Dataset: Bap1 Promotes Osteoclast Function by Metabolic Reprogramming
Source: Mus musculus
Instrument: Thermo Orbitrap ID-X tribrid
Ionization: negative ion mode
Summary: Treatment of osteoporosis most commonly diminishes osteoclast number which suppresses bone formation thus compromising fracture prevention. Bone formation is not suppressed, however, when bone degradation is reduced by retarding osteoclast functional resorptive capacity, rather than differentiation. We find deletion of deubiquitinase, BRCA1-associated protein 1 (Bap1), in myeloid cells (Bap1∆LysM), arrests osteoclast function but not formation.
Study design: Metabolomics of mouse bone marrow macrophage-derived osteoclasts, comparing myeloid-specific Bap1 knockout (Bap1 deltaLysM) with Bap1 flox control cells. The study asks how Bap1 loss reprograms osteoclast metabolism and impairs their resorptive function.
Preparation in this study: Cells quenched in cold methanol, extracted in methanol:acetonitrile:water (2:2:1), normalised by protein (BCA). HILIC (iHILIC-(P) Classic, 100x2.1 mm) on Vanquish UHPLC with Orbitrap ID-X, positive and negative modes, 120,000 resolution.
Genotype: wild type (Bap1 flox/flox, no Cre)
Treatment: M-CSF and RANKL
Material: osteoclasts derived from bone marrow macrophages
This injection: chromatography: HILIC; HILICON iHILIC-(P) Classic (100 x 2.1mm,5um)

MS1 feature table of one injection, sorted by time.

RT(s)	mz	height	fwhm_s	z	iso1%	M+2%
919	148.040	1.3e4	208	-	-	-
919	111.020	8.7e3	8	-	-	-
919	86.025	7.4e3	31	-	-	-
919	78.959	2.4e3	29	-	-	-
921	100.040	8.3e3	48	-	-	-
923	115.051	1.3e4	45	-	-	-
923	116.035	1.2e4	10	-	-	-
923	68.014	7.3e3	208	-	-	-
925	126.905	1.2e4	35	-	-	-
925	114.936	3.8e3	14	-	-	-
926	196.939	3.3e4	8	-	-	-
926	113.036	9.7e3	19	-	-	-
926	96.977	4.6e3	25	-	-	-
928	87.009	2.4e4	14	-	-	-
928	121.041	1.9e4	25	-	-	-
928	147.030	1.7e3	15	-	-	-
934	80.965	9.9e3	133	-	-	-
934	93.019	4.0e3	12	-	-	-
938	130.087	1.8e4	10	-	-	-
938	155.002	1.3e4	21	-	-	-
942	148.040	1.3e4	12	-	-	-
942	123.902	1.0e4	86	-	-	-
942	114.936	5.1e3	27	-	-	-
944	90.010	7.1e3	50	-	-	-
944	96.977	5.1e3	25	-	-	-
948	130.087	1.7e4	10	-	-	-
948	123.902	1.2e4	8	-	-	-
950	89.025	4.0e4	14	-	-	-
950	87.009	2.1e4	14	-	-	-
950	116.035	1.3e4	27	-	-	-
950	156.944	6.5e3	14	-	-	-
950	173.495	4.3e3	31	-	-	-
952	99.020	1.9e4	10	-	-	-
952	116.072	9.9e3	23	-	-	-
955	75.009	2.3e4	12	-	-	-
